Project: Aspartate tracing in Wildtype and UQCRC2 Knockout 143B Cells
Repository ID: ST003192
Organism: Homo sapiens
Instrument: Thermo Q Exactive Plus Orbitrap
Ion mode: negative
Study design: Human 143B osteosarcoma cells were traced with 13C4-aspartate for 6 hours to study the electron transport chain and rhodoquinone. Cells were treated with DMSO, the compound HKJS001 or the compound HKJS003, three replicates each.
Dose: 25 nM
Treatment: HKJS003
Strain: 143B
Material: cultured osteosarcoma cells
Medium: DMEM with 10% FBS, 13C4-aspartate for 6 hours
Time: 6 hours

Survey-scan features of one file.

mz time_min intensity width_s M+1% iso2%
128.034 0.08 7.3e5 32 - -
130.086 0.08 6.0e5 9 - -
91.021 0.21 2.7e5 15 - -
89.023 0.25 3.1e5 9 - -
130.086 0.28 5.3e5 13 - -
123.044 0.30 7.5e5 4 - -
87.044 0.30 3.0e5 19 - -
129.054 0.33 3.0e5 9 - -
115.039 0.33 2.4e5 10 - -
121.028 0.42 8.5e5 7 - -
94.979 0.42 7.3e5 9 - -
129.054 0.42 2.9e5 18 - -
130.086 0.45 4.2e5 4 - -
91.021 0.47 2.6e5 10 - -
135.944 0.47 2.6e5 34 - -
93.033 0.52 4.8e6 25 - -
121.028 0.52 8.5e5 6 - -
143.106 0.55 1.8e6 32 - -
123.044 0.55 7.8e5 16 - -
87.044 0.64 2.7e5 140 - -
130.086 0.67 4.9e5 6 - -
121.028 0.69 8.9e5 15 - -
143.070 0.74 3.7e5 22 - -
129.054 0.74 3.0e5 6 - -
94.979 0.79 6.3e5 9 - -
130.086 0.79 4.8e5 12 - -
115.039 0.86 2.5e5 39 - -
141.091 0.91 3.0e5 230 - -
130.086 0.94 4.7e5 9 - -
129.054 0.94 2.9e5 7 - -
106.040 0.98 2.7e5 13 - -
143.070 1.01 3.3e5 6 - -
94.979 1.03 6.4e5 9 - -
121.028 1.06 8.7e5 4 - -
123.044 1.06 7.4e5 7 - -
130.086 1.06 4.3e5 7 - -
129.091 1.13 2.5e6 4 - -
123.044 1.13 8.3e5 10 - -
129.054 1.13 3.3e5 9 - -
143.070 1.15 3.4e5 12 - -
93.033 1.18 4.0e6 4 - -
129.054 1.23 2.8e5 9 - -
128.034 1.32 5.7e5 45 - -
116.927 1.32 2.8e5 13 - -
93.033 1.35 4.0e6 57 - -
129.091 1.37 2.5e6 78 - -
121.028 1.37 8.7e5 10 - -
123.044 1.37 7.7e5 46 - -
130.086 1.40 4.5e5 10 - -
747.518 1.40 3.1e5 9 - -
89.023 1.40 3.0e5 57 - -
885.549 1.42 1.0e6 9 52 18
883.534 1.42 4.7e5 9 55 -
485.282 1.43 1.6e6 7 30 5
473.282 1.43 7.2e5 7 32 5
748.526 1.45 2.7e5 14 41 -
339.199 1.45 9.0e5 22 20 5
536.504 1.45 3.8e5 9 38 -
764.522 1.47 2.9e5 13 49 -
121.028 1.49 8.8e5 30 - -
766.538 1.49 4.4e5 16 - -
868.570 1.49 3.6e5 14 49 -
842.555 1.49 3.5e5 14 49 -
101.023 1.49 2.7e5 97 - -
818.555 1.52 5.0e5 17 49 -
130.086 1.52 4.6e5 17 - -
374.244 1.52 7.1e5 17 24 3
311.168 1.54 1.9e6 22 19 5
792.538 1.54 5.9e5 17 45 -
844.570 1.54 3.2e5 19 - -
870.586 1.54 2.6e5 19 51 29
846.586 1.57 6.0e5 23 55 -
763.560 1.57 3.9e5 25 - -
820.571 1.59 1.5e6 25 52 15
297.152 1.59 1.1e6 19 17 -
794.554 1.59 3.3e5 27 - -
265.147 1.61 4.7e5 24 13 -
269.131 1.64 3.2e5 12 - -
227.201 1.69 3.7e6 17 15 1
806.591 1.71 2.6e5 32 42 -
269.139 1.76 5.6e5 10 15 -
171.138 1.83 7.4e5 429 - -
329.190 1.83 6.9e5 12 18 4
128.034 1.83 5.4e5 6 - -
94.036 1.83 2.7e5 20 - -
165.040 1.88 2.4e5 17 - -
333.091 1.91 1.4e6 10 17 4
289.101 1.91 8.6e5 10 16 4
192.048 1.93 4.0e6 10 12 4
128.034 1.93 5.3e5 7 - -
130.086 1.93 4.5e5 22 - -
242.175 2.02 1.1e6 8 15 -
143.106 2.05 1.9e6 67 - -
106.040 2.05 9.7e5 6 - -
107.035 2.05 2.5e5 6 - -
143.070 2.12 3.0e5 6 - -
285.126 2.15 8.4e5 6 16 2
279.127 2.15 2.5e5 6 16 4
143.106 2.17 1.6e6 12 - -
121.028 2.17 8.8e5 13 - -
130.086 2.17 4.4e5 7 9 -
207.011 2.17 2.6e5 6 - -
129.054 2.19 2.4e6 7 7 -
128.034 2.19 6.2e5 15 - -
236.092 2.19 4.8e5 4 14 -
143.070 2.19 3.2e5 9 - -
526.165 2.19 3.0e5 4 27 -
202.107 2.22 5.4e5 7 - -
123.044 2.27 7.5e5 7 - -
121.028 2.29 8.2e5 6 - -
89.023 2.32 2.9e5 7 - -
116.927 2.32 2.6e5 38 - -
93.033 2.34 3.7e6 16 - -
128.034 2.51 5.6e5 18 - -
106.040 2.56 9.4e5 6 - -
83.024 2.56 2.5e5 6 - -
143.106 2.58 1.6e6 12 - -
123.044 2.58 8.0e5 6 - -
91.021 2.58 3.0e5 19 - -
94.036 2.58 2.6e5 74 - -
93.033 2.66 3.7e6 15 - -
249.022 2.68 8.6e5 13 13 -
128.034 2.68 5.2e5 15 - -
129.054 2.73 3.1e5 16 - -
89.023 2.75 3.1e5 7 - -
115.039 2.75 3.0e5 13 - -
93.033 2.85 3.6e6 6 - -
143.106 2.85 1.6e6 15 - -
121.028 2.85 9.6e5 6 - -
179.988 2.85 8.9e5 115 4 -
94.979 2.85 6.5e5 39 - -
129.091 2.88 2.3e6 32 - -
166.053 2.88 2.0e6 112 - -
128.034 2.88 5.4e5 6 - -
143.070 2.88 3.4e5 6 - -
115.039 2.88 3.1e5 35 - -
123.044 2.90 8.1e5 33 - -
93.033 2.97 3.6e6 17 - -
128.034 2.97 5.5e5 6 - -
143.070 2.97 3.3e5 6 - -
190.053 3.07 8.9e5 31 8 -
128.034 3.09 5.4e5 7 - -
121.028 3.14 9.7e5 4 - -
143.070 3.17 3.3e5 12 - -
93.033 3.24 3.7e6 9 - -
129.091 3.24 2.2e6 20 - -
143.106 3.24 1.6e6 63 - -
106.040 3.24 8.1e5 4 - -
128.034 3.24 6.0e5 20 - -
130.086 3.24 4.4e5 13 - -
91.021 3.24 2.4e5 6 - -
94.979 3.26 6.3e5 20 - -
89.023 3.26 3.1e5 29 - -
107.035 3.26 2.8e5 6 - -
76.968 3.26 2.6e5 38 - -
353.048 3.29 4.5e5 18 20 -
143.070 3.29 3.5e5 16 - -
101.023 3.29 2.5e5 15 - -
129.091 3.41 2.2e6 17 - -
89.023 3.41 3.0e5 10 - -
128.034 3.53 5.6e5 9 - -
143.070 3.53 3.2e5 6 - -
89.023 3.53 3.0e5 25 - -
101.023 3.53 2.5e5 9 - -
130.086 3.55 4.0e5 16 - -
93.033 3.58 3.6e6 28 - -
183.065 3.65 3.9e5 19 - -
129.054 3.65 3.0e5 19 - -
129.091 3.67 2.2e6 9 - -
121.028 3.67 8.9e5 7 - -
128.034 3.67 5.7e5 6 - -
94.036 3.72 2.7e5 44 - -
168.065 3.80 7.3e5 19 10 -
150.055 3.80 2.9e5 19 8 -
121.028 3.82 8.5e5 6 - -
166.053 3.84 2.0e6 12 - -
133.990 3.89 4.0e5 16 4 -
121.028 3.92 8.7e5 7 - -
129.091 3.94 2.1e6 22 - -
94.979 3.94 5.8e5 6 - -
101.059 3.94 3.4e5 48 - -
89.023 3.94 2.9e5 10 - -
106.040 3.97 6.2e5 10 - -
128.034 3.97 6.0e5 16 - -
129.054 3.97 3.0e5 12 - -
101.023 3.97 2.4e5 39 - -
130.086 3.99 4.2e5 10 - -
116.927 3.99 2.4e5 15 - -
123.044 4.01 7.9e5 33 - -
143.070 4.01 3.2e5 9 - -
107.035 4.06 2.4e5 12 - -
89.023 4.11 2.6e5 12 - -
129.054 4.11 2.6e5 9 - -
128.034 4.23 5.1e5 6 - -
143.070 4.23 3.4e5 7 - -
94.036 4.28 2.7e5 33 - -
121.028 4.31 8.7e5 6 - -
128.034 4.33 4.8e5 7 - -
146.081 4.33 2.5e5 7 - -
93.033 4.38 3.6e6 58 - -
